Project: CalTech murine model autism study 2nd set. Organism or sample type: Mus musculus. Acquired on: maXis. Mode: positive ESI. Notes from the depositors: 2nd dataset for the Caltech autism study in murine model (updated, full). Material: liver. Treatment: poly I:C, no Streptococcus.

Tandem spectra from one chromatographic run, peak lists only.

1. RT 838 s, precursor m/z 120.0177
85.9442 (I=87)
94.0136 (I=100)
97.0032 (I=92)
105.0231 (I=63)
108.0116 (I=60)
108.9610 (I=35)
111.0194 (I=40)
112.0204 (I=75)
112.9824 (I=54)
113.9644 (I=46)
116.9549 (I=56)

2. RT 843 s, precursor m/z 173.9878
91.9482 (I=7)
97.9694 (I=8)
118.9859 (I=7)
120.0508 (I=6)
128.9850 (I=9)
130.9675 (I=19)
131.9261 (I=7)
131.9753 (I=20)
132.0065 (I=29)
132.9325 (I=5)
133.0514 (I=10)
133.9311 (I=9)
137.9699 (I=23)
138.0038 (I=6)
142.9804 (I=12)
145.0079 (I=9)
146.9909 (I=7)
149.0100 (I=7)
149.9420 (I=60)
150.0159 (I=100)
150.9734 (I=11)
151.9350 (I=26)
154.9929 (I=7)
158.0051 (I=8)
158.1185 (I=9)
158.9598 (I=9)
162.0561 (I=12)
163.0263 (I=13)
167.0256 (I=9)
167.9562 (I=12)
169.9547 (I=8)

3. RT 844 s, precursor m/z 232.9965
105.9877 (I=7)
113.9597 (I=11)
115.9536 (I=8)
128.9572 (I=6)
129.9555 (I=7)
131.9767 (I=11)
133.9664 (I=19)
141.9915 (I=7)
144.9598 (I=20)
146.9614 (I=7)
148.9911 (I=8)
152.8983 (I=9)
158.1061 (I=9)
160.9514 (I=13)
162.9724 (I=8)
163.9769 (I=15)
164.9834 (I=32)
168.9497 (I=6)
174.9879 (I=12)
178.9738 (I=17)
180.9695 (I=6)
181.0019 (I=7)
187.0217 (I=12)
190.9602 (I=19)
192.9464 (I=16)
192.9770 (I=100)
196.8946 (I=9)
199.9389 (I=9)
205.0143 (I=12)
206.0287 (I=8)
207.0534 (I=12)
207.9790 (I=14)
208.9759 (I=23)
209.9853 (I=39)
212.9517 (I=11)
221.9867 (I=13)

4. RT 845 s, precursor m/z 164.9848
74.9553 (I=6)
84.9598 (I=10)
93.0686 (I=8)
102.9710 (I=9)
103.0431 (I=5)
105.9360 (I=8)
107.0464 (I=7)
113.9676 (I=12)
115.9789 (I=5)
116.9644 (I=8)
118.9432 (I=7)
119.9780 (I=6)
120.0799 (I=6)
125.0580 (I=7)
131.9718 (I=12)
132.9578 (I=5)
137.9820 (I=7)
139.0355 (I=8)
143.9985 (I=14)
145.0471 (I=8)
146.0823 (I=9)
147.0826 (I=7)
153.9441 (I=6)
164.9849 (I=100)

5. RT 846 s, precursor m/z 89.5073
86.0055 (I=5)
87.0037 (I=100)
87.0256 (I=8)
88.0050 (I=8)

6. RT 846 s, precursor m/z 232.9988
113.9686 (I=9)
117.0538 (I=11)
117.9612 (I=9)
131.9745 (I=17)
132.9765 (I=16)
145.9607 (I=9)
148.9922 (I=40)
156.9676 (I=10)
156.9994 (I=10)
158.9952 (I=14)
159.0652 (I=10)
162.9692 (I=30)
162.9914 (I=9)
163.9779 (I=18)
164.9827 (I=54)
166.9468 (I=9)
174.9585 (I=11)
174.9870 (I=11)
175.9921 (I=11)
177.0042 (I=11)
177.9689 (I=14)
179.9201 (I=11)
181.0000 (I=10)
188.9765 (I=11)
190.9599 (I=30)
191.9394 (I=10)
191.9673 (I=16)
192.9803 (I=100)
193.8738 (I=10)
205.9612 (I=15)
206.0091 (I=12)
208.9390 (I=11)
208.9708 (I=66)
209.9385 (I=22)
209.9802 (I=40)
229.9518 (I=11)

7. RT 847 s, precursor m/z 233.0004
105.0320 (I=5)
113.9625 (I=14)
116.9617 (I=5)
131.9636 (I=6)
132.9602 (I=5)
133.9628 (I=8)
136.0310 (I=6)
136.9927 (I=10)
143.9503 (I=4)
147.9986 (I=6)
154.9924 (I=5)
161.9535 (I=4)
162.9901 (I=11)
163.9362 (I=6)
163.9743 (I=7)
164.9838 (I=55)
176.9740 (I=10)
177.9878 (I=5)
178.9911 (I=8)
186.0392 (I=6)
187.9773 (I=5)
188.9188 (I=6)
190.0982 (I=6)
190.9619 (I=22)
190.9887 (I=12)
191.9544 (I=6)
192.9784 (I=100)
197.8902 (I=7)
199.9902 (I=8)
201.7694 (I=7)
203.8801 (I=6)
204.0077 (I=6)
208.9745 (I=15)
209.9828 (I=18)
210.9533 (I=6)
210.9856 (I=10)

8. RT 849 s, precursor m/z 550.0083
90.9458 (I=12)
115.9610 (I=19)
134.9493 (I=10)
151.9813 (I=12)
169.9468 (I=10)
184.9613 (I=11)
226.9200 (I=13)
226.9736 (I=12)
257.7909 (I=11)
273.9038 (I=13)
280.9514 (I=12)
282.7459 (I=13)
312.7551 (I=11)
351.2939 (I=11)
360.8399 (I=11)
374.4322 (I=11)
391.7529 (I=14)
447.1522 (I=13)
449.8664 (I=16)
450.3581 (I=12)
457.0205 (I=15)
458.9203 (I=12)
475.7470 (I=13)
509.3565 (I=11)
512.7910 (I=18)
520.8894 (I=16)
526.0049 (I=18)
526.5029 (I=20)
526.8970 (I=16)
526.9897 (I=100)
527.4958 (I=38)
527.9892 (I=26)
537.4942 (I=14)
538.4975 (I=14)
540.0234 (I=14)
540.4937 (I=14)

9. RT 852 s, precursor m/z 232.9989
98.0642 (I=5)
113.9581 (I=6)
115.9571 (I=5)
130.9199 (I=6)
132.9584 (I=6)
144.9582 (I=10)
145.9718 (I=7)
148.9891 (I=18)
149.9823 (I=7)
150.9465 (I=9)
155.9781 (I=5)
157.9879 (I=9)
158.9710 (I=6)
162.9560 (I=5)
162.9747 (I=17)
163.9747 (I=7)
164.9848 (I=37)
167.9785 (I=6)
169.9758 (I=7)
180.9762 (I=10)
183.9711 (I=6)
186.9496 (I=5)
190.9597 (I=9)
190.9818 (I=16)
191.9700 (I=14)
192.9787 (I=100)
202.9511 (I=5)
203.0101 (I=6)
204.0089 (I=6)
208.9779 (I=57)
209.0304 (I=5)
209.9817 (I=29)
216.9886 (I=5)
221.1487 (I=6)
222.0358 (I=5)
227.9615 (I=5)

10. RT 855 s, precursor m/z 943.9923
319.9389 (I=8)
330.8694 (I=4)
426.7010 (I=8)
493.7209 (I=7)
512.2430 (I=6)
516.2078 (I=9)
550.2582 (I=5)
565.7272 (I=10)
569.0771 (I=8)
598.9833 (I=9)
611.7206 (I=4)
644.0123 (I=5)
644.6952 (I=5)
673.6764 (I=6)
675.6575 (I=7)
693.0949 (I=7)
697.2849 (I=6)
725.6459 (I=6)
729.4050 (I=7)
730.6139 (I=6)
758.7202 (I=9)
766.2166 (I=5)
775.6822 (I=8)
782.2641 (I=7)
791.6528 (I=7)
793.6759 (I=5)
800.6456 (I=9)
824.7868 (I=5)
837.2047 (I=7)
843.1831 (I=4)
869.6990 (I=4)
901.4051 (I=7)
923.0158 (I=4)
927.2650 (I=4)
939.3435 (I=4)
943.9871 (I=100)

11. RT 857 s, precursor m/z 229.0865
99.9776 (I=8)
102.9485 (I=8)
114.9706 (I=25)
118.9439 (I=9)
119.9524 (I=16)
128.9517 (I=33)
131.9484 (I=8)
135.9455 (I=8)
136.9316 (I=9)
140.9878 (I=10)
141.9597 (I=13)
142.9416 (I=8)
145.9285 (I=24)
151.1044 (I=10)
156.9808 (I=15)
158.9840 (I=10)
159.9711 (I=28)
163.9402 (I=38)
167.0701 (I=12)
168.0699 (I=8)
168.9639 (I=8)
171.0414 (I=9)
175.0389 (I=27)
181.9519 (I=73)
182.0190 (I=12)
182.9551 (I=18)
186.9576 (I=100)
187.0777 (I=9)
187.9609 (I=16)
188.0065 (I=9)
188.9760 (I=9)
204.9643 (I=53)
205.9573 (I=15)
207.9640 (I=13)
208.0354 (I=9)
229.0891 (I=56)

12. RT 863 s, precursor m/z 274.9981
113.9620 (I=7)
118.9385 (I=6)
134.9273 (I=8)
147.9805 (I=7)
149.9144 (I=7)
153.0556 (I=11)
156.0035 (I=14)
164.9832 (I=20)
165.0066 (I=6)
167.9113 (I=5)
171.0231 (I=10)
179.8782 (I=10)
180.9565 (I=14)
182.9509 (I=100)
183.9499 (I=6)
184.9474 (I=12)
184.9719 (I=16)
191.0222 (I=12)
192.9809 (I=18)
195.0210 (I=10)
197.1867 (I=8)
200.9595 (I=16)
203.0041 (I=9)
207.0286 (I=6)
213.9217 (I=7)
224.0144 (I=5)
226.0829 (I=8)
228.9746 (I=6)
229.0858 (I=6)
229.2519 (I=6)
232.9656 (I=9)
235.1752 (I=5)
239.0181 (I=9)
249.9360 (I=12)
252.9548 (I=10)
254.9476 (I=17)

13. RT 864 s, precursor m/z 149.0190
76.9516 (I=48)
87.0461 (I=96)
89.0601 (I=74)
97.0047 (I=85)
128.0224 (I=56)
130.9655 (I=96)
132.1057 (I=100)

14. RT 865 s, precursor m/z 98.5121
86.0069 (I=13)
87.0054 (I=46)
88.0203 (I=7)
96.0083 (I=100)

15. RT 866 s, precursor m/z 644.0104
183.2135 (I=6)
184.0485 (I=12)
203.0521 (I=8)
240.9723 (I=8)
263.0285 (I=9)
290.9294 (I=6)
291.2979 (I=9)
310.9264 (I=5)
324.7417 (I=9)
325.7902 (I=8)
340.8393 (I=11)
343.7668 (I=8)
358.4120 (I=13)
375.3479 (I=10)
381.7752 (I=8)
382.8605 (I=6)
409.8582 (I=5)
413.8569 (I=6)
430.8966 (I=9)
474.8612 (I=7)
478.8773 (I=6)
483.9787 (I=10)
494.2935 (I=9)
503.3669 (I=9)
503.5759 (I=8)
505.7006 (I=8)
509.7230 (I=6)
526.4989 (I=10)
526.8328 (I=6)
530.1525 (I=6)
534.8458 (I=10)
577.8516 (I=10)
578.9230 (I=6)
580.3087 (I=11)
580.8691 (I=10)
644.0053 (I=100)

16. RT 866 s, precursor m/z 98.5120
81.9381 (I=13)
82.9933 (I=20)
83.1186 (I=18)
87.0051 (I=92)
88.0235 (I=18)
96.0089 (I=100)

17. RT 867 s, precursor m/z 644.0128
155.0683 (I=9)
182.9529 (I=9)
218.8665 (I=6)
270.7794 (I=5)
273.8705 (I=11)
332.3375 (I=8)
358.6680 (I=11)
360.3117 (I=4)
377.3515 (I=7)
392.8297 (I=4)
419.9203 (I=4)
429.0113 (I=9)
433.8831 (I=11)
438.8365 (I=12)
440.2792 (I=11)
440.8098 (I=5)
477.3148 (I=7)
485.9458 (I=10)
494.3335 (I=14)
502.9406 (I=9)
503.9229 (I=4)
507.4701 (I=9)
511.4197 (I=8)
516.8154 (I=8)
518.8832 (I=9)
522.1833 (I=7)
529.7734 (I=8)
530.2079 (I=10)
533.9029 (I=9)
537.9005 (I=6)
551.6518 (I=6)
633.5251 (I=9)
644.0078 (I=100)

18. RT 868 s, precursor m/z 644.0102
119.0887 (I=9)
169.2023 (I=8)
223.8875 (I=6)
273.9166 (I=8)
283.8348 (I=5)
300.8180 (I=6)
312.3008 (I=5)
331.8868 (I=7)
357.8333 (I=5)
384.3248 (I=5)
387.2375 (I=5)
417.2310 (I=10)
422.0851 (I=16)
453.3943 (I=6)
455.3502 (I=6)
457.3992 (I=10)
460.7050 (I=5)
461.0262 (I=5)
479.1375 (I=8)
483.8378 (I=6)
504.8695 (I=10)
506.1981 (I=5)
516.3755 (I=7)
516.8647 (I=7)
523.2264 (I=9)
530.8611 (I=7)
542.5486 (I=6)
545.9716 (I=9)
552.3049 (I=9)
552.8520 (I=7)
559.5368 (I=6)
563.2279 (I=8)
570.6903 (I=7)
584.8347 (I=7)
585.2111 (I=7)
644.0121 (I=100)

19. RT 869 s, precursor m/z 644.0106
299.8246 (I=8)
336.8530 (I=9)
360.7231 (I=8)
367.2455 (I=10)
396.8210 (I=10)
402.8810 (I=7)
414.2612 (I=8)
415.2705 (I=13)
417.3361 (I=22)
419.3518 (I=7)
419.9236 (I=9)
428.3705 (I=11)
444.3072 (I=15)
445.3505 (I=10)
460.8198 (I=11)
461.2139 (I=12)
492.7740 (I=11)
493.9627 (I=8)
496.9372 (I=11)
502.8863 (I=12)
509.9041 (I=10)
510.3930 (I=12)
511.1861 (I=17)
525.8172 (I=10)
525.9989 (I=18)
530.9096 (I=16)
548.3318 (I=14)
551.3907 (I=9)
553.8528 (I=8)
566.3073 (I=9)
568.2120 (I=16)
586.8753 (I=9)
592.6979 (I=8)
596.2009 (I=9)
622.5169 (I=15)
644.0164 (I=100)

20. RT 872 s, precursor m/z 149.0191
83.9497 (I=19)
84.9603 (I=18)
91.0364 (I=12)
104.0364 (I=16)
106.0866 (I=22)
118.9815 (I=29)
120.0224 (I=32)
127.0460 (I=20)
127.9682 (I=21)
130.0871 (I=100)
130.9691 (I=20)
131.9323 (I=39)
131.9517 (I=18)
132.0030 (I=27)
133.0866 (I=37)
134.9795 (I=20)
149.0229 (I=20)

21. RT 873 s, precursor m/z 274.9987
118.9396 (I=7)
130.9881 (I=9)
133.9243 (I=16)
133.9655 (I=7)
134.9314 (I=10)
134.9602 (I=11)
136.9249 (I=9)
148.9281 (I=6)
152.9333 (I=6)
164.9825 (I=29)
173.0105 (I=11)
177.9708 (I=22)
182.9519 (I=100)
184.9447 (I=30)
185.0132 (I=9)
185.0492 (I=11)
187.1824 (I=10)
190.9663 (I=8)
190.9986 (I=7)
192.9782 (I=12)
197.1411 (I=8)
199.9321 (I=8)
200.9605 (I=13)
202.9593 (I=9)
206.9911 (I=8)
207.0026 (I=12)
208.9709 (I=10)
213.9466 (I=16)
217.9837 (I=10)
224.0211 (I=12)
229.0864 (I=21)
251.9967 (I=8)
256.1076 (I=8)
264.1287 (I=12)
264.3243 (I=6)
273.1751 (I=22)

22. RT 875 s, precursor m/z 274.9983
90.9054 (I=19)
110.9160 (I=12)
138.9249 (I=11)
145.9691 (I=23)
152.9335 (I=13)
156.9996 (I=13)
164.9831 (I=35)
168.9369 (I=14)
181.9516 (I=9)
181.9913 (I=12)
182.8841 (I=17)
182.9519 (I=100)
184.9478 (I=44)
184.9932 (I=13)
191.8347 (I=14)
192.9755 (I=9)
200.9612 (I=19)
201.9651 (I=12)
202.9602 (I=12)
204.0982 (I=11)
206.0095 (I=12)
206.9916 (I=25)
210.9183 (I=14)
216.9733 (I=12)
217.9807 (I=9)
233.9775 (I=11)
235.9906 (I=11)
236.0697 (I=10)
236.9994 (I=9)
237.0302 (I=10)
238.0083 (I=11)
239.0126 (I=33)
239.0480 (I=14)
244.9429 (I=14)
251.1471 (I=9)
273.1671 (I=10)

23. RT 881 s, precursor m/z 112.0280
75.0111 (I=12)
88.0032 (I=17)
90.9490 (I=12)
93.0201 (I=25)
97.0090 (I=11)
99.0202 (I=11)
106.0149 (I=12)
107.0124 (I=18)
112.0268 (I=100)

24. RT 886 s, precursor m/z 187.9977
74.9525 (I=6)
112.0287 (I=17)
113.9651 (I=9)
114.9699 (I=20)
115.9807 (I=12)
117.9322 (I=9)
119.9736 (I=19)
121.9641 (I=8)
124.9595 (I=8)
128.9533 (I=10)
135.9445 (I=22)
141.9754 (I=8)
143.9932 (I=12)
145.0716 (I=14)
153.9560 (I=10)
158.9753 (I=5)
158.9943 (I=10)
159.9682 (I=37)
163.9385 (I=65)
164.9429 (I=12)
167.0183 (I=9)
181.9530 (I=100)
188.0011 (I=11)

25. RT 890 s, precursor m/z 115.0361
86.0114 (I=11)
90.9477 (I=21)
97.0261 (I=9)
98.9745 (I=6)
105.0259 (I=14)
113.0192 (I=10)
115.0383 (I=100)

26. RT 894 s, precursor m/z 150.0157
82.9781 (I=8)
104.0371 (I=13)
105.9633 (I=8)
109.1002 (I=7)
114.0903 (I=8)
122.9725 (I=10)
128.0215 (I=31)
132.1030 (I=17)
141.9604 (I=17)
150.0135 (I=100)

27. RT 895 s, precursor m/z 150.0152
82.0119 (I=6)
90.8834 (I=9)
95.0355 (I=18)
120.9818 (I=15)
123.0253 (I=12)
124.9517 (I=11)
127.0381 (I=10)
128.0206 (I=10)
131.0211 (I=7)
131.9357 (I=16)
132.0057 (I=41)
132.1022 (I=27)
137.0271 (I=18)
139.9834 (I=8)
140.0008 (I=12)
142.0270 (I=7)
144.9830 (I=8)
150.0143 (I=100)

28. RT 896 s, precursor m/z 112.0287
88.0231 (I=9)
88.9675 (I=7)
93.0140 (I=10)
97.0087 (I=5)
99.0235 (I=13)
112.0281 (I=100)

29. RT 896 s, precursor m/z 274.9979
116.9638 (I=10)
123.1166 (I=8)
149.0208 (I=6)
164.9807 (I=4)
178.9737 (I=12)
181.9461 (I=7)
182.9504 (I=100)
183.9540 (I=6)
184.9407 (I=14)
190.9604 (I=10)
190.9964 (I=6)
193.0617 (I=6)
200.9629 (I=13)
202.9663 (I=10)
208.9607 (I=6)
213.9251 (I=7)
216.9873 (I=12)
226.0822 (I=5)
231.9347 (I=7)
232.9305 (I=6)
232.9824 (I=10)
234.0003 (I=6)
238.0151 (I=11)
238.9036 (I=6)
239.0219 (I=12)
239.0475 (I=7)
247.0883 (I=7)
271.9402 (I=9)
273.1873 (I=11)

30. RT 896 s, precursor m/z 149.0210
78.9999 (I=38)
81.8970 (I=42)
84.9584 (I=60)
87.0447 (I=27)
108.9625 (I=44)
112.0291 (I=69)
119.0461 (I=56)
130.0864 (I=81)
132.0090 (I=81)
132.0530 (I=38)
132.1013 (I=85)
149.0226 (I=100)

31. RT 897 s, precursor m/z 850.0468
177.8091 (I=8)
208.9653 (I=9)
243.9206 (I=8)
245.9452 (I=12)
247.9244 (I=9)
258.9697 (I=8)
272.9280 (I=8)
299.9272 (I=8)
317.9413 (I=8)
318.9268 (I=10)
319.9473 (I=12)
320.9276 (I=8)
335.9016 (I=9)
338.2424 (I=9)
340.9245 (I=8)
391.9377 (I=13)
401.9369 (I=9)
431.9664 (I=8)
441.9193 (I=8)
451.9510 (I=11)
462.0044 (I=7)
472.9481 (I=9)
503.9575 (I=8)
543.9651 (I=23)
552.0138 (I=8)
563.9855 (I=14)
635.9727 (I=10)
655.9070 (I=18)
655.9653 (I=7)
675.9779 (I=23)
679.9528 (I=8)
808.0046 (I=100)
808.2094 (I=8)
808.9417 (I=8)
808.9875 (I=16)
850.0386 (I=71)

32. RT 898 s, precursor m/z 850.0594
115.0389 (I=2)
128.0110 (I=5)
349.9869 (I=4)
409.7450 (I=3)
574.8441 (I=2)
592.8281 (I=5)
592.9960 (I=6)
649.6711 (I=4)
668.7288 (I=8)
675.9924 (I=7)
679.1599 (I=6)
697.1201 (I=4)
766.0963 (I=5)
778.7587 (I=5)
807.5502 (I=3)
807.8676 (I=4)
807.9335 (I=13)
807.9990 (I=83)
809.0047 (I=33)
809.3140 (I=2)
809.8496 (I=4)
809.9803 (I=4)
813.5143 (I=2)
836.1557 (I=4)
847.9255 (I=2)
850.0519 (I=100)

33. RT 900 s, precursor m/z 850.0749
155.1854 (I=13)
155.9963 (I=9)
182.9692 (I=8)
212.9243 (I=8)
238.0105 (I=6)
245.9338 (I=8)
247.0031 (I=9)
247.9254 (I=6)
261.9562 (I=8)
274.9471 (I=9)
319.9326 (I=12)
328.9683 (I=13)
348.9741 (I=9)
358.9394 (I=6)
360.9324 (I=6)
391.8814 (I=7)
391.9331 (I=13)
408.7648 (I=9)
412.9250 (I=7)
431.9398 (I=11)
442.0208 (I=12)
451.9564 (I=14)
523.9711 (I=8)
543.9536 (I=8)
563.9490 (I=10)
583.9753 (I=13)
607.6588 (I=8)
621.9361 (I=8)
655.9661 (I=13)
675.9380 (I=13)
675.9823 (I=10)
676.9860 (I=7)
807.7819 (I=6)
808.0061 (I=100)
809.0107 (I=20)
820.7073 (I=8)
